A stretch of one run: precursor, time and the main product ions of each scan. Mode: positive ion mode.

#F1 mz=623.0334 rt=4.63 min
Product m/z	rel. int.
623.0317	100
540.0049	78
558.0208	53
475.9922	43
415.9751	37
541.0190	31
413.9763	30
269.9408	30
477.9905	25
351.9569	23
311.9542	21
393.9804	21
455.9855	19
349.9713	18
539.6384	18
457.9880	18
103.0094	18
349.8226	17
120.9900	17
309.9981	17
332.9618	16
354.9363	15

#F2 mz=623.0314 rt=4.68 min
Product m/z	rel. int.
623.0318	100
540.0068	85
477.9914	53
558.0110	50
413.9782	37
455.9840	34
393.9749	31
309.9515	26
221.1087	26
621.3560	23
602.0401	20
357.2188	20
211.1066	19
411.1889	18
578.5258	18
125.9925	18
606.1392	18
433.9763	17
540.0674	17
227.9924	17
540.0998	17
541.0120	17

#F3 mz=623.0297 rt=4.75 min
Product m/z	rel. int.
623.0330	100
540.0071	43
477.9885	29
475.9944	23
540.9997	20
455.9894	18
415.9770	16
396.7539	16
393.9712	14
204.0896	12
230.1282	11
333.9449	11
494.0166	11
394.9702	10
407.1514	10
474.9088	10
168.0059	10
395.0215	10
560.1466	10
164.9385	10
210.9245	10
373.2183	10

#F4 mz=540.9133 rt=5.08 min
Product m/z	rel. int.
379.0334	100
354.9450	67
381.0322	64
352.9471	61
540.9137	39
210.0680	39
380.0344	36
382.0310	31
153.0009	24
538.9139	20
200.9539	17
355.9468	16
353.9497	15
209.0612	15
445.9244	13
381.0762	12
274.0289	11
383.0411	10
442.9304	10
121.0269	10
446.9192	9
444.9220	8

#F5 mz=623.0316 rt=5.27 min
Product m/z	rel. int.
540.0049	100
623.0322	85
477.9821	53
415.9703	42
558.0200	41
331.9533	30
475.9902	28
125.9928	27
478.9903	25
331.9897	25
353.9871	25
548.9774	24
321.0027	23
478.0656	23
418.7362	23
458.2155	23
186.9577	22
414.9537	22
403.2300	21
476.0032	21
334.2391	21
458.9732	21

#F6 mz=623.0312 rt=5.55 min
Product m/z	rel. int.
623.0307	100
621.4224	83
540.0084	62
477.9899	42
393.9781	29
331.9542	29
290.9186	21
541.0201	20
475.9938	20
414.9616	17
455.9849	17
151.0083	17
292.9246	17
445.1244	17
351.9558	17
204.9963	16
274.9278	16
476.2275	15
488.1833	15
186.9635	15
475.0397	15
352.9470	15

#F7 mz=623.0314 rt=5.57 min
Product m/z	rel. int.
621.4195	100
540.0069	98
623.0289	56
393.9688	44
455.9925	35
477.9875	35
351.9637	19
558.0119	18
291.9305	17
178.9302	16
409.1577	15
353.9580	15
186.9608	15
301.8107	15
476.0266	15
415.9838	15
153.0107	13
401.8191	13
264.2750	13
478.0513	13
431.9789	13
132.9935	12

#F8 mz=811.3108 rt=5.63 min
Product m/z	rel. int.
425.1360	100
426.1398	20
409.1619	11
427.1371	5
410.1648	4
424.8711	3
90.9772	3
161.9401	3
238.1462	3
290.1223	2
334.9888	2
220.9286	2
474.6845	2

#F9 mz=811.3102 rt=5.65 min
Product m/z	rel. int.
425.1373	100
426.1385	29
427.1363	14
240.9090	3
409.1611	3
135.0231	3
425.2115	3
427.2339	2
429.7798	2
387.1486	2
563.3093	2
725.0517	2
259.2068	2
424.6992	2
363.6613	2
429.1443	2
714.0142	2
278.9107	2
425.7630	2
410.1600	2

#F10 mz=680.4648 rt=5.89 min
Product m/z	rel. int.
680.4607	100
80.9497	46
500.9537	39
166.9256	39
136.0759	37
164.9156	34
548.6661	34
622.0286	34
356.8129	34
549.0942	34
437.1248	33
437.9980	32
672.3527	31
360.9024	30
550.9590	30
321.1631	29
410.9106	29
297.1558	28
396.0377	27
429.2886	27
252.9051	26
320.9957	26

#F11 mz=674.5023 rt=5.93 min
Product m/z	rel. int.
359.2166	100
341.2068	94
360.2177	26
342.2099	20
358.2489	11
360.2948	10
380.2095	9
451.8133	8
283.1155	8
147.1179	8
427.0759	8
483.8488	8
113.9880	7
115.0325	7
175.1347	7
99.0790	7
357.2005	7
460.0944	7
411.1485	7
618.3469	7
123.0429	7
409.1517	6

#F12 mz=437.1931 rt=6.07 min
Product m/z	rel. int.
437.1926	100
296.0842	12
369.1855	11
293.0410	10
313.0816	10
184.0716	10
303.1134	10
169.0175	10
420.9807	8
274.9867	8
198.0521	8
206.9565	8
270.9373	8
188.9608	8
207.0966	8
184.1768	7
259.0942	7
370.2060	7
344.1161	6
273.7651	6
339.1231	6
148.1176	5

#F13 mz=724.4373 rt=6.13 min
Product m/z	rel. int.
437.1928	100
438.1943	46
322.1300	11
459.2045	11
204.9202	10
372.8123	10
202.0789	9
255.0281	9
413.2640	9
597.0569	9
270.9707	9
593.1387	9
623.0329	9
150.9816	8
263.1389	8
235.7841	8
177.1638	7
439.1966	7
501.7916	7
312.2353	7
435.4731	7
440.2066	7

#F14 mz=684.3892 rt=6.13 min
Product m/z	rel. int.
270.1853	100
437.1955	36
271.1893	24
268.1678	23
438.1987	18
126.0601	17
269.1655	14
272.0909	12
272.2484	12
391.1367	11
151.0133	11
159.0718	11
273.0164	11
130.0959	11
409.0278	11
578.3453	11
125.0244	11
455.0394	10
203.0207	10
419.0140	10
196.0797	10
362.9945	10

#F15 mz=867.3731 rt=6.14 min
Product m/z	rel. int.
453.1683	100
454.1722	26
455.1688	15
530.1451	8
164.9261	7
604.5318	7
450.2899	7
605.5579	7
439.1936	7
453.2379	7
606.5463	7
626.6602	6
453.2790	6
279.2428	6
297.2387	6
542.5842	6
615.9479	6
737.0856	5
589.2479	5
646.2528	5
119.0866	5
211.1127	5

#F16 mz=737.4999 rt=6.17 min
Product m/z	rel. int.
737.5025	100
437.1945	53
438.1901	20
636.9424	20
309.2006	15
164.9362	15
575.5134	14
415.2286	11
336.0811	11
428.8485	11
572.9316	11
659.3250	10
393.3094	9
397.9631	9
276.9519	8
529.1382	8
409.1962	8
703.3137	8
644.0107	8
655.0546	8
461.1272	8
677.2952	7

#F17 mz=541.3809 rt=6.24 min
Product m/z	rel. int.
272.2000	100
270.1854	65
271.1905	30
273.2025	22
305.9372	5
492.9994	4
273.2523	4
260.0583	4
173.9978	4
202.1039	3
159.0815	3
502.2761	3
364.3091	3
378.8192	3
343.8803	3
151.0106	3
364.1005	3
376.9837	3
248.0164	3
269.2419	3
274.9967	3
327.2298	3

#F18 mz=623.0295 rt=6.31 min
Product m/z	rel. int.
623.0287	100
540.0015	50
558.0139	31
455.9828	22
415.9759	17
372.9654	14
477.9816	13
559.0165	12
541.0172	11
142.9574	11
135.1154	11
385.1638	11
436.0038	11
191.9567	10
396.9644	10
538.9410	10
549.4395	10
585.0375	10
334.9341	10
557.4033	10
127.9889	10
268.9291	10

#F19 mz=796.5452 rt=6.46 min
Product m/z	rel. int.
796.5457	100
306.8665	26
406.7992	22
215.0151	21
155.1152	21
183.0269	20
465.1055	20
621.1829	19
745.3489	19
188.9829	18
460.1843	18
485.0698	18
691.1678	18
280.8492	17
618.9950	17
753.0097	17
452.0333	16
626.7442	16
449.7413	16
721.0475	16
721.0101	15
777.5623	15

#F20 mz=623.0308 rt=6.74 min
Product m/z	rel. int.
621.4185	100
623.0347	95
540.0091	92
475.9953	65
393.9752	49
186.9688	46
541.0084	38
265.9513	36
331.9560	36
558.0206	35
354.9307	34
524.2683	33
371.9779	32
415.9666	32
195.9653	30
311.9609	29
590.2512	29
248.9723	28
413.9879	28
302.3113	28
395.9668	27
401.0182	26

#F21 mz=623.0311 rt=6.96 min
Product m/z	rel. int.
477.9881	100
540.0070	82
558.0171	69
623.0383	58
452.1263	41
193.0876	40
537.5023	39
285.9558	38
541.0285	35
599.5166	32
621.4018	32
413.9759	31
149.0095	30
411.9777	30
319.2427	29
538.0186	28
103.9881	28
227.9898	28
412.2903	28
476.9971	28
319.2164	27
334.9706	27

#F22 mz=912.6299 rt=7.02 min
Product m/z	rel. int.
912.6248	100
475.3595	35
155.0160	33
486.7473	33
568.0642	30
349.2571	29
571.0339	28
467.2122	26
664.0488	25
404.3446	25
542.4718	25
774.3717	25
908.6661	25
852.3167	24
172.9841	23
882.2592	23
873.0019	22
398.7639	21
117.0925	21
228.9898	20
263.0092	20
627.0270	20

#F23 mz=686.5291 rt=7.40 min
Product m/z	rel. int.
390.2975	100
319.2230	34
391.3029	25
319.2532	12
320.2308	10
351.1599	9
389.1870	9
392.2494	8
468.8898	8
549.4758	8
372.2247	7
503.0607	7
389.2707	7
391.2343	7
391.1675	7
548.4612	7
683.4362	7
173.0941	7
391.1989	7
653.4022	7
375.1489	7
392.3084	7

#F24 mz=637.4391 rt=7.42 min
Product m/z	rel. int.
341.2062	100
342.2072	25
353.2021	12
319.2300	11
352.2203	9
142.0293	9
133.0849	8
279.1822	8
133.1010	8
319.2848	8
224.8783	7
490.3368	7
360.2340	7
395.1795	7
209.8807	7
284.2804	7
338.3437	7
339.1852	7
92.9059	6
320.2231	6
139.1069	6
324.8713	6

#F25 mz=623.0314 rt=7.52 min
Product m/z	rel. int.
623.0319	100
319.2241	95
540.0042	89
413.9872	72
558.0164	69
157.1221	61
455.9834	55
393.9743	51
477.0026	50
289.9452	45
477.9849	44
478.0188	43
130.0504	38
164.9285	38
351.9710	38
352.2794	38
353.9429	36
177.1504	34
320.2261	34
265.9417	32
453.7762	32
458.0164	32

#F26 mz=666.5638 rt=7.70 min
Product m/z	rel. int.
366.2964	100
367.3007	32
345.2402	29
663.4687	15
323.2559	14
264.2781	12
495.2624	12
187.0994	9
422.3978	8
369.2950	8
369.4420	8
95.0974	8
340.2740	8
308.1947	8
279.9505	8
322.2332	8
322.3045	7
369.3656	7
141.8899	7
292.3001	7
350.3209	7
251.1602	7

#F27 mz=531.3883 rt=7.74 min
Product m/z	rel. int.
531.3840	100
345.2420	24
227.1648	16
232.1442	15
143.0200	14
80.9462	13
121.1036	13
233.0689	11
268.1960	11
329.2071	11
295.1582	10
190.9610	10
337.1240	10
344.2271	10
463.9999	10
253.0602	9
185.0169	9
204.0842	9
321.1634	9
393.3368	8
189.0102	8
369.0980	8

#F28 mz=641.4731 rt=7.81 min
Product m/z	rel. int.
343.2230	100
345.2405	36
344.2259	22
321.2389	10
250.1217	8
622.5956	7
362.8161	7
263.0160	6
344.2936	6
177.1134	6
310.2045	6
238.0234	6
293.1809	6
167.0413	5
252.2651	5
263.7903	5
343.2947	5
207.1370	5
149.1332	5
261.0435	5
209.0812	5
321.2882	5

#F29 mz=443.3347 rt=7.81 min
Product m/z	rel. int.
443.3349	100
340.3326	13
161.0256	12
105.0713	11
377.2967	11
142.9481	10
229.2007	10
313.1383	10
196.9210	9
283.2737	9
369.3349	9
341.3235	9
119.0843	9
144.0217	9
283.8587	9
102.0954	8
269.1411	8
196.1324	8
264.9604	8
372.2172	7
301.1858	7
389.2632	7

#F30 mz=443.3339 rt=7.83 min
Product m/z	rel. int.
443.3298	100
142.9453	12
399.2604	9
284.2772	9
344.2822	9
270.2409	9
283.2665	9
441.5121	8
176.1542	8
362.8460	8
226.0425	8
237.2173	8
342.3191	8
168.0730	7
136.9259	7
337.8724	7
188.9663	7
441.2990	7
265.2514	7
409.9239	7
411.1564	7
369.3231	7

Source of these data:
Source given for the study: Homo sapiens
MS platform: maXis
Study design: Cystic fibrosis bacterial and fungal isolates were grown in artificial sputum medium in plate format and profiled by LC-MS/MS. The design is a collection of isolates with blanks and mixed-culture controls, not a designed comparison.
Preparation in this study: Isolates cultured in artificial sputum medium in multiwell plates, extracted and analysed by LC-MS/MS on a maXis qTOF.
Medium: artificial sputum medium
Material: culture
Title: CF Strains ASM Media
Tags: Cystic Fibrosis, isolates, pathogen
